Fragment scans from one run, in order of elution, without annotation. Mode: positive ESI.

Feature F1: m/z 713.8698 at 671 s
402.285:100 431.302:84 711.517:72 373.260:68 460.324:59 380.271:57 351.251:49 447.320:49 402.786:47 711.260:46 554.408:44 431.811:43 467.340:43 389.273:41 489.348:41 688.175:40 467.841:39 547.902:39 489.845:39 460.828:39 518.371:38 373.764:36 687.849:36 233.189:35 433.299:35 371.258:35 524.379:35 409.787:34 665.481:34 448.321:32 612.951:30 687.517:30 547.397:29 634.456:29 434.302:28 612.445:27

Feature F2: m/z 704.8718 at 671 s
380.267:100 447.323:68 467.337:64 563.411:61 409.290:60 679.499:58 438.314:58 389.273:56 496.359:55 438.814:45 380.772:41 467.837:39 186.136:38 313.216:35 448.322:34 505.369:34 525.382:32 554.900:32 621.454:31 701.857:30 351.248:29 117.098:28 233.188:27 702.185:26 641.969:25 322.220:25 641.469:25 496.861:25 215.160:25 583.427:24 400.283:24 700.932:24

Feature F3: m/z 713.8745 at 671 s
389.276:100 467.334:90 402.281:80 175.145:78 711.514:76 117.096:76 518.373:75 438.314:74 711.009:74 409.291:73 447.320:73 431.305:72 438.817:71 711.595:67 460.329:65 460.830:64 712.168:61 380.271:59 491.351:56 186.135:55 711.856:54 179.132:53 489.348:53 219.176:52 621.457:52 554.403:49 313.219:47 322.223:47 547.400:47 711.760:45 710.844:44 468.334:43 711.250:42 700.262:41 315.215:40 496.859:40

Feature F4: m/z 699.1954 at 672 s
438.312:100 186.134:78 117.099:75 447.320:70 380.269:68 467.339:62 525.379:59 409.292:58 496.360:58 389.272:49 342.237:46 351.243:46 409.793:46 554.899:46 438.815:39 380.772:37 175.143:36 583.433:33 525.883:31 621.449:30 554.404:30 496.866:29 467.841:29 313.216:28 99.085:27 233.188:27 612.444:27 696.750:26 505.365:24 583.921:24 679.502:23 255.171:23 582.421:22 680.498:22 563.408:21 158.973:20

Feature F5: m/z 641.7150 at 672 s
641.710:100 409.290:14 460.830:10 378.934:8 637.800:7 396.295:7 639.134:7 289.214:7 325.235:7 638.488:7 431.307:7 475.901:7 563.896:7 408.277:7 445.318:7 179.127:7 496.370:7 570.411:7 158.966:6 216.140:6 403.273:6 633.955:6 638.643:6 525.914:6 277.061:6 423.782:6 598.923:6

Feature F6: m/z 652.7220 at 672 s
652.719:100 643.456:11 615.427:10 303.227:9 417.292:9 438.306:8 424.798:8 563.235:7 607.458:7 173.117:7 560.723:7 355.171:7 514.019:7 444.815:7 635.467:7 213.027:7 409.793:7 238.039:7 467.335:7 629.782:7 635.342:7 409.301:7

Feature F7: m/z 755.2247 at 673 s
755.226:100 706.859:22 706.524:20 706.190:13 707.190:12 707.533:7 505.365:4 437.802:3 467.328:3 482.339:3 525.380:3 482.841:3 554.393:3 706.423:3 708.181:3 424.302:3 707.856:2 736.555:2 730.881:2 331.237:2 371.250:2 453.321:2 438.314:2 467.842:2 496.359:2 511.367:2 273.198:2 395.282:2 525.888:2 715.268:2 735.545:2 313.215:2 186.142:2 540.379:2 219.154:2

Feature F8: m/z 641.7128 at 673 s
641.714:100 373.262:13 402.285:11 505.845:11 389.262:9 425.982:9 186.112:9 638.954:8 123.837:8 584.935:8 639.439:7 559.161:7 221.012:7 412.275:7 437.307:7 442.160:7 638.824:7 389.761:7 417.275:7 327.260:7 325.235:7 409.302:7 639.894:7 163.007:6 291.972:6 418.291:6 470.318:6 611.457:6 511.871:6 136.058:6 454.349:6 547.885:6 628.933:6

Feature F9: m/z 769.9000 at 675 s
769.901:100 721.200:7 721.537:6 409.288:4 504.351:3 226.966:3 721.864:3 706.521:2 206.150:2 405.266:2 706.185:2 649.972:2 737.533:2 446.312:2 157.114:2 533.371:2 720.865:2 475.326:2 706.860:2 417.284:2 453.827:2 438.819:2 447.322:2 389.275:2 496.356:2 379.261:2 233.191:2 438.307:2 620.932:2 417.790:1 518.903:1 695.489:1 754.536:1 722.533:1

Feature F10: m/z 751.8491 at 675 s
706.524:100 706.187:95 706.856:91 707.189:40 707.523:14 366.252:13 409.294:13 750.204:12 453.820:11 563.409:10 511.368:10 438.311:9 569.409:9 749.876:9 467.334:8 749.552:8 525.391:8 393.773:7 569.909:7 711.273:7 593.420:7 737.538:7 117.095:7 707.072:7 438.819:7 705.830:7 549.394:7 706.375:7 172.123:7 186.132:6 308.202:6 380.772:6 371.269:6 380.271:6 424.804:6 540.378:6

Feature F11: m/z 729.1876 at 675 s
706.186:100 706.521:99 706.854:75 707.188:38 707.522:14 707.860:8 711.749:5 117.100:5 678.000:4 708.151:4 706.390:4 706.766:4 453.319:4 485.310:4 725.524:4 711.491:4 175.042:4 706.443:4 686.490:3 705.459:3 621.456:3 726.518:3 395.274:3 707.641:3 706.623:3 115.081:3 259.156:3 686.836:3 707.316:3 402.273:3 678.248:3 708.287:3 726.199:3 708.199:3 711.276:3 554.403:3

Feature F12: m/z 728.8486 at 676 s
706.520:100 706.187:90 706.857:62 707.191:25 707.519:12 707.857:8 725.529:7 726.204:7 725.865:5 725.195:4 707.255:4 726.531:4 706.364:4 221.023:4 708.528:4 687.179:3 702.878:3 409.272:3 706.725:3 681.258:3 689.493:3 621.446:3 373.768:3 223.816:3 175.013:3 725.761:3 692.758:3 395.273:3 705.836:3 166.131:2 233.192:2 390.438:2 402.290:2 700.875:2 708.176:2 711.260:2

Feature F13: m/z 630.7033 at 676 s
630.703:100 221.019:19 512.345:19 158.973:19 548.392:17 424.280:16 505.359:16 426.954:15 619.459:15 452.303:14 351.242:14 380.272:14 429.797:14 598.921:14 403.801:14 455.199:14 616.395:14 440.963:14 431.298:13 577.891:13 366.254:13 368.239:13 381.759:13 266.257:12 90.979:12 525.885:12 593.435:12 289.158:12 359.246:12 383.217:12

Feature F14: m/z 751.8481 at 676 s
706.519:100 706.187:82 706.855:59 707.190:36 707.856:17 707.520:15 453.316:11 172.118:10 749.540:9 424.301:9 395.779:9 186.132:9 737.544:8 402.276:8 380.264:8 447.316:8 482.341:7 540.381:7 569.411:7 709.516:7 750.211:7 389.275:7 749.881:7 679.501:7 525.374:6 749.948:6 750.296:6 400.783:6 395.273:6 394.264:6 117.098:6 627.452:5 511.867:5 707.130:5 366.252:5 230.175:5

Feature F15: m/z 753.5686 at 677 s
706.186:100 706.520:95 706.854:64 707.193:37 707.523:12 409.290:11 389.271:11 569.417:11 737.543:10 482.343:10 453.320:10 395.271:9 366.253:9 706.789:9 750.562:9 511.364:8 651.467:8 751.554:8 627.949:8 751.217:8 750.888:7 679.497:7 750.210:7 749.868:6 554.393:6 425.301:6 511.870:6 99.086:6 380.263:6 424.798:6 467.335:6 518.370:6 738.543:6 205.154:6 453.825:6 564.414:6

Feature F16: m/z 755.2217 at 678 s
755.222:100 706.858:16 706.522:12 706.187:9 707.193:5 707.520:3 511.363:3 453.308:2 707.865:2 409.287:2 366.249:2 482.844:2 395.266:2 361.244:2 482.336:2 540.383:2 438.813:2 569.410:2 627.451:2 447.315:2 687.159:1 467.333:1 569.903:1 402.287:1 389.277:1 380.764:1 402.794:1 621.451:1 351.738:1 598.427:1 525.374:1 186.130:1 380.261:1

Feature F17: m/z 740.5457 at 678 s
740.545:100 721.193:15 720.862:13 721.532:11 409.283:7 438.308:7 547.403:7 525.370:6 489.349:5 460.321:5 737.556:5 409.803:5 248.184:4 554.398:4 467.341:4 431.305:4 317.198:4 641.478:4 700.339:4 474.343:4 233.180:3 563.408:3 489.845:3 403.297:3 660.344:3 101.064:3 447.312:3 424.185:3 519.374:3 576.922:3 315.209:3 670.472:3 689.495:3 722.509:3

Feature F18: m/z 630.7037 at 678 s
630.704:100 460.316:23 158.974:21 335.160:21 525.383:21 117.100:19 294.947:18 175.144:17 265.181:17 381.933:17 310.900:16 134.096:16 163.006:16 460.137:15 489.358:15 315.110:15 479.315:15 377.243:14 437.804:14 619.187:14 461.331:14 483.837:14 496.839:14 496.340:14 380.260:14 468.319:14 620.449:14 373.418:13 435.968:13 606.949:13

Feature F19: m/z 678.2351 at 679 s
678.234:100 627.447:17 482.338:16 439.312:15 417.285:11 663.730:11 674.472:11 620.954:11 279.075:10 537.348:10 577.915:10 460.845:10 424.801:10 466.315:9 674.718:9 674.973:9 432.301:9 476.818:9 551.719:9 266.199:9 563.407:9 367.232:9 447.294:9 453.815:9 601.087:9 226.112:9 447.798:9 638.791:9 641.446:8 663.510:8

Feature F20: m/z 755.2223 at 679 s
755.224:100 706.516:10 706.855:6 706.189:5 707.193:4 409.783:2 707.523:2 117.096:2 569.413:2 438.804:2 707.855:2 525.379:2 511.370:1 540.383:1 424.798:1 351.247:1 380.262:1 709.509:1 482.343:1 598.444:1 419.286:1 563.410:1 389.273:1 99.087:1 481.340:1 409.292:1 447.314:1 424.288:1 496.858:1 679.499:1 651.469:1 561.379:1 737.546:1 366.248:1 554.905:1 482.842:1

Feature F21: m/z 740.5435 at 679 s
740.547:100 720.859:6 721.540:5 721.199:5 431.306:4 496.345:3 460.338:3 723.512:3 525.388:3 505.366:3 706.202:3 467.322:3 489.346:3 583.415:3 299.192:2 373.255:2 738.798:2 409.284:2 737.282:2 302.223:2 438.313:2 605.946:2 737.543:2 547.892:2 656.233:2 402.283:2 97.069:2 707.222:2 437.301:2 233.191:2 108.110:2 375.261:2 518.378:2 563.400:2 706.604:2 315.214:2

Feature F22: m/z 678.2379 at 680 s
678.233:100 319.206:13 446.308:11 133.093:9 327.245:9 337.227:8 641.870:8 548.408:8 641.723:8 584.910:7 417.286:7 440.967:7 577.079:7 634.107:7 661.980:7 540.402:7 487.355:7 675.224:7 548.371:7 408.785:7 533.381:6 577.399:6 137.112:6 532.363:6 144.085:6 202.128:6 372.160:6 411.951:6 497.364:6 132.991:6 339.029:6 445.970:6 675.490:6

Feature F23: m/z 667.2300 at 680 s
667.227:100 664.476:34 663.483:22 432.294:21 504.354:18 562.404:18 425.287:17 439.295:17 484.690:16 474.655:15 440.959:14 446.814:14 469.067:14 533.378:14 665.476:14 377.904:13 651.774:13 486.364:13 642.157:13 435.964:13 570.750:12 590.417:12 337.227:12 382.761:12 108.090:12 630.712:12 253.086:12

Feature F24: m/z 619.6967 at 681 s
619.696:100 616.188:21 299.207:20 424.308:19 616.676:19 482.337:17 526.367:17 540.035:15 438.320:15 374.745:15 560.410:15 495.340:15 617.456:14 577.903:14 194.089:14 235.044:14 430.316:14 205.115:14 295.948:13 303.222:13 409.288:13 431.798:13 345.218:13 352.232:13 417.294:13 595.403:13

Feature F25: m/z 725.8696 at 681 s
725.870:100 706.520:40 706.852:34 706.188:29 707.191:19 722.206:7 707.518:7 233.193:5 563.420:5 722.861:5 706.394:4 721.227:4 157.133:4 438.320:4 409.288:4 410.294:4 108.094:4 202.148:4 351.244:4 322.226:4 157.109:4 381.269:4 723.033:4 723.202:4 691.508:3 705.748:3 664.565:3 695.408:3 217.134:3 722.519:3 723.799:3

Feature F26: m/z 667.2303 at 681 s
667.231:100 163.008:17 525.379:15 158.970:12 657.472:10 653.455:9 493.342:9 410.773:9 648.221:9 569.907:8 519.344:8 662.803:8 467.324:8 474.014:8 635.895:8 388.261:8 148.996:8 438.295:8 548.380:8 438.812:7 489.855:7 663.730:7 227.822:7 489.338:7 652.476:7 418.277:7 455.309:7 405.267:7 504.362:7

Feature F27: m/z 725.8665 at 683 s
725.868:100 706.185:23 706.854:17 706.520:12 438.315:6 707.183:6 467.327:5 525.378:5 679.486:5 724.285:4 380.268:4 707.524:4 466.818:4 448.323:4 722.763:4 371.267:4 447.319:4 409.788:3 721.876:3 101.098:3 583.418:3 722.194:3 700.021:3 158.978:3 722.521:3 273.185:3 409.288:3 724.045:3 584.417:3 670.485:3 148.991:3 554.395:3 496.359:3 621.445:3 157.112:3

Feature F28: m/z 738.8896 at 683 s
735.535:100 447.313:89 433.297:81 431.302:77 736.530:68 549.391:66 467.331:66 737.026:65 389.275:63 380.264:61 244.183:57 621.452:57 736.219:57 487.343:57 489.852:57 342.248:57 563.401:57 679.485:55 496.353:54 409.284:53 302.724:52 402.778:50 490.346:50 179.124:48 723.529:48 117.097:47 605.434:47 438.308:46 724.517:46 737.268:46 518.370:45

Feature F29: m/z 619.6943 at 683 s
619.701:100 540.043:15 288.033:12 213.025:12 577.385:12 508.831:11 373.237:11 163.009:11 163.080:11 178.029:11 193.021:11 422.797:11 219.179:11 377.236:11 467.336:11 512.371:11 156.069:11 366.759:11 525.367:11 291.252:11 408.254:11 438.848:11 526.384:11 120.011:10 504.138:10 432.806:10 576.414:10 321.073:10 325.226:10 438.303:10 496.347:10 577.885:10

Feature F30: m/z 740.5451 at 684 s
740.546:100 460.321:3 409.293:2 117.096:2 438.312:2 489.354:2 402.279:2 467.334:2 491.351:2 175.142:2 375.250:2 317.204:1 389.270:1 233.189:1 737.539:1 179.123:1 351.239:1 576.413:1 438.814:1 525.376:1 737.275:1 525.877:1 665.484:1 723.522:1 431.303:1 335.229:1 679.499:1 422.303:1 497.357:1 739.033:1 518.370:1 433.302:1 313.724:1 634.453:1

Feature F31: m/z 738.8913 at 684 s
431.303:100 438.309:98 735.538:78 736.541:72 373.263:72 460.325:70 409.282:70 467.332:64 489.846:62 736.775:62 737.026:61 607.438:61 489.347:57 402.781:52 447.318:51 576.412:50 179.125:49 433.299:47 467.832:45 605.439:45 735.861:44 525.376:43 554.900:43 554.397:42 547.389:42 621.453:42 431.804:40 375.257:40 583.416:40 737.285:39 402.284:39 438.812:37

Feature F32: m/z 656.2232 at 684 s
656.217:100 446.807:20 562.405:18 439.305:18 648.256:17 395.276:16 482.340:16 567.065:13 624.814:13 496.353:13 588.370:12 315.205:12 526.362:11 527.361:11 572.641:11 586.125:11 387.259:11 497.337:11 436.299:11 653.415:11 522.701:11 217.101:11 374.256:11 99.087:11 232.127:11 596.917:10 620.944:10 439.799:10 328.879:10 585.413:10 481.832:10 259.098:10 409.770:10

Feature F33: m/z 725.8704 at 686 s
725.871:100 438.313:4 409.289:3 409.793:3 467.338:3 706.182:2 390.275:2 679.497:2 505.359:2 389.273:2 447.321:2 496.851:2 380.266:2 583.423:2 437.307:2 724.268:2 497.360:1 563.404:1 680.503:1 380.770:1 438.816:1 157.108:1 117.099:1 467.835:1

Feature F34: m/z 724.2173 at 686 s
438.312:100 447.318:81 496.356:79 467.333:73 409.287:69 721.195:67 525.383:61 621.453:61 389.274:61 233.185:59 554.395:57 721.530:54 342.240:51 505.358:50 380.267:49 467.830:42 186.136:37 351.241:35 429.311:35 175.142:35 313.216:34 448.320:34 525.879:34 215.158:33 706.202:33 331.227:33 322.225:32 409.788:31 720.862:30 468.344:30 612.440:30 679.497:29

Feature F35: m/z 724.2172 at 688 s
447.317:100 467.334:95 117.097:84 525.380:80 389.271:74 621.455:70 496.354:65 496.857:62 563.402:61 438.310:59 505.367:57 679.498:56 244.179:46 554.398:42 380.267:42 721.197:36 409.787:35 322.221:35 680.501:33 467.836:32 380.766:32 429.307:31 409.287:31 448.321:30 497.366:30 313.715:27

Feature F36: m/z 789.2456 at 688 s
789.247:100 740.539:23 740.877:12 741.212:10 740.203:8 562.896:5 725.535:5 496.363:4 787.106:4 446.306:4 475.331:4 591.922:3 437.305:3 741.532:3 758.278:3 741.545:3 504.347:3 409.795:3 725.867:3 438.312:3 695.497:3 389.283:3 467.332:3 540.385:3 583.434:3 682.587:3 503.340:3 99.084:3 562.419:3 726.207:3 322.214:3 424.795:2 460.308:2 720.410:2

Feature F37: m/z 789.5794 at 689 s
789.584:100 740.874:14 740.545:13 741.216:8 741.562:8 533.370:8 725.531:7 740.216:7 741.878:6 720.187:6 99.088:5 726.193:5 475.330:5 482.344:5 437.310:5 725.864:5 359.235:4 447.317:4 489.340:4 388.267:4 330.217:4 206.162:4 679.490:4 707.143:4 563.411:4 785.981:3 253.174:3 344.229:3 533.915:3 165.112:3 578.417:3 644.946:3 248.176:3 453.828:3 510.552:3 726.362:3

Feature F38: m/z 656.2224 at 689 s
656.222:100 526.366:11 447.316:9 505.355:8 504.363:7 221.151:7 315.207:7 396.260:7 409.791:6 652.509:6 431.293:6 89.077:6 467.328:6 447.799:6 367.242:6 635.946:6 423.793:6 620.455:6 634.412:6 475.656:5 417.304:5 509.385:5 525.377:5 642.470:5 653.659:5

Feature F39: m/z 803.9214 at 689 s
803.920:100 755.224:13 438.317:12 410.274:10 759.563:9 725.098:9 447.326:9 526.363:9 740.523:9 725.533:9 613.443:9 226.965:9 409.287:8 679.508:7 547.371:7 738.548:7 720.352:7 737.290:7 697.208:6 737.551:6 459.822:6 555.372:6 741.203:6 313.212:6 799.904:6 215.155:6 725.862:6 267.850:6 699.509:6 158.098:6 150.139:6 745.534:6 763.219:6 735.545:5 759.796:5 227.961:5

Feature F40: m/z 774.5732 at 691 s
774.574:100 725.871:39 726.206:30 725.541:20 726.540:20 726.871:14 424.296:7 467.834:6 772.880:5 395.273:5 482.344:5 431.300:5 727.204:5 409.287:5 454.316:4 598.460:4 313.219:4 438.327:4 651.464:4 477.334:4 518.893:4 685.486:4 389.274:4 769.643:4 453.324:4 767.570:4 593.428:4 298.991:3 247.839:3 583.431:3 540.880:3 453.912:3 755.209:3 656.247:3 263.208:3 439.342:3

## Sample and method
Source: Mus musculus
Acquired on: maXis
Sample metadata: time: day after treatment: d12; material: feces; method: C18 reverse phase, positive ESI LC-MS/MS; treatment stage: Post-treatment; treatment: drinking water only (control)
